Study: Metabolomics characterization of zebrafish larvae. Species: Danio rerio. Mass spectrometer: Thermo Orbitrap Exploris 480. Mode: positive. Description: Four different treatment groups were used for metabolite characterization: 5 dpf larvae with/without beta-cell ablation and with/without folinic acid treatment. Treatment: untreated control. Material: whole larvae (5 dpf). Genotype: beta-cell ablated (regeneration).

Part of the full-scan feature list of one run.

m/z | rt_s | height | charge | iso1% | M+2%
653.224 | 450 | 1.0e5 | - | - | -
91.052 | 450 | 8.8e4 | - | - | -
257.054 | 450 | 8.6e4 | - | - | -
196.004 | 450 | 8.3e4 | - | - | -
669.079 | 450 | 8.1e4 | - | - | -
597.051 | 450 | 7.3e4 | - | - | -
93.059 | 451 | 4.2e5 | - | - | -
142.035 | 451 | 1.8e5 | - | - | -
199.999 | 451 | 1.8e5 | - | - | -
495.999 | 452 | 6.9e5 | - | - | -
155.081 | 452 | 6.3e5 | - | - | -
887.839 | 452 | 5.1e5 | - | - | -
513.027 | 452 | 4.1e5 | - | - | -
887.763 | 452 | 3.4e5 | - | - | -
888.533 | 452 | 3.1e5 | - | - | -
574.024 | 452 | 1.9e5 | - | - | -
183.061 | 452 | 1.7e5 | - | - | -
578.031 | 452 | 1.7e5 | - | - | -
482.150 | 452 | 1.2e5 | - | - | -
888.686 | 452 | 1.2e5 | - | - | -
494.996 | 452 | 1.1e5 | - | - | -
744.228 | 452 | 1.1e5 | - | - | -
102.034 | 452 | 1.0e5 | - | - | -
547.972 | 452 | 1.0e5 | - | - | -
168.109 | 452 | 9.9e4 | - | - | -
585.049 | 452 | 9.3e4 | - | - | -
200.023 | 452 | 9.0e4 | - | - | -
82.537 | 452 | 8.5e4 | - | - | -
589.055 | 452 | 8.2e4 | - | - | -
342.088 | 452 | 7.8e4 | - | - | -
376.146 | 452 | 7.6e4 | - | - | -
319.125 | 452 | 7.2e4 | - | - | -
601.058 | 452 | 6.9e4 | - | - | -
267.006 | 452 | 6.6e4 | - | - | -
888.378 | 452 | 6.6e5 | - | - | -
335.095 | 452 | 6.0e5 | - | - | -
367.150 | 452 | 3.6e5 | 1 | 22 | -
352.122 | 452 | 3.1e5 | - | - | -
888.609 | 452 | 3.1e5 | - | - | -
158.012 | 452 | 2.4e5 | - | - | -
191.066 | 452 | 2.3e5 | - | - | -
639.073 | 452 | 2.3e5 | 1 | 13 | -
167.099 | 452 | 1.3e5 | - | - | -
230.045 | 452 | 1.2e5 | - | - | -
93.065 | 452 | 1.1e5 | - | - | -
334.092 | 452 | 1.1e5 | - | - | -
322.070 | 452 | 1.0e5 | - | - | -
199.039 | 452 | 9.8e4 | - | - | -
505.004 | 452 | 8.7e4 | - | - | -
349.135 | 452 | 8.7e4 | - | - | -
112.076 | 452 | 7.5e4 | - | - | -
168.103 | 453 | 4.8e5 | - | - | -
170.033 | 453 | 2.9e5 | - | - | -
249.156 | 453 | 2.1e5 | - | - | -
323.075 | 453 | 1.9e5 | - | - | -
163.110 | 453 | 1.4e5 | - | - | -
358.113 | 453 | 8.0e4 | - | - | -
233.132 | 453 | 7.8e4 | - | - | -
214.067 | 453 | 7.8e4 | - | - | -
616.045 | 453 | 6.5e4 | - | - | -
120.065 | 454 | 5.1e5 | - | - | -
888.455 | 454 | 5.1e5 | - | - | -
154.059 | 454 | 3.3e5 | - | - | -
199.001 | 454 | 1.0e5 | - | - | -
890.913 | 454 | 1.0e5 | - | - | -
156.042 | 454 | 9.7e4 | - | - | -
618.983 | 454 | 8.2e4 | - | - | -
197.090 | 454 | 7.7e4 | - | - | -
136.048 | 454 | 7.7e4 | - | - | -
891.067 | 454 | 6.7e4 | - | - | -
884.917 | 454 | 6.5e4 | - | - | -
213.064 | 454 | 6.5e4 | - | - | -
886.605 | 454 | 6.3e4 | - | - | -
118.123 | 454 | 1.8e5 | - | - | -
376.183 | 454 | 8.6e4 | - | - | -
76.039 | 455 | 4.1e5 | - | - | -
496.014 | 455 | 4.1e5 | - | - | -
132.102 | 455 | 3.6e5 | - | - | -
144.102 | 455 | 2.3e5 | - | - | -
488.235 | 456 | 2.0e5 | 1 | 32 | -
118.061 | 456 | 1.3e5 | - | - | -
217.118 | 456 | 1.3e5 | - | - | -
86.060 | 456 | 6.3e5 | - | - | -
246.111 | 456 | 2.5e5 | - | - | -
283.045 | 456 | 1.9e5 | - | - | -
99.055 | 456 | 1.4e5 | - | - | -
649.022 | 456 | 1.2e5 | - | - | -
128.118 | 456 | 8.6e4 | - | - | -
230.090 | 456 | 7.5e4 | - | - | -
305.152 | 456 | 7.2e4 | - | - | -
243.109 | 456 | 7.0e4 | - | - | -
665.018 | 456 | 6.3e4 | - | - | -
228.143 | 457 | 5.0e5 | 1 | 16 | -
197.129 | 457 | 5.0e5 | - | - | -
291.130 | 457 | 3.0e5 | - | - | -
231.170 | 457 | 2.4e5 | - | - | -
164.008 | 457 | 1.3e5 | - | - | -
103.087 | 457 | 1.1e5 | - | - | -
74.060 | 458 | 6.0e5 | - | - | -
539.017 | 458 | 4.8e5 | - | - | -
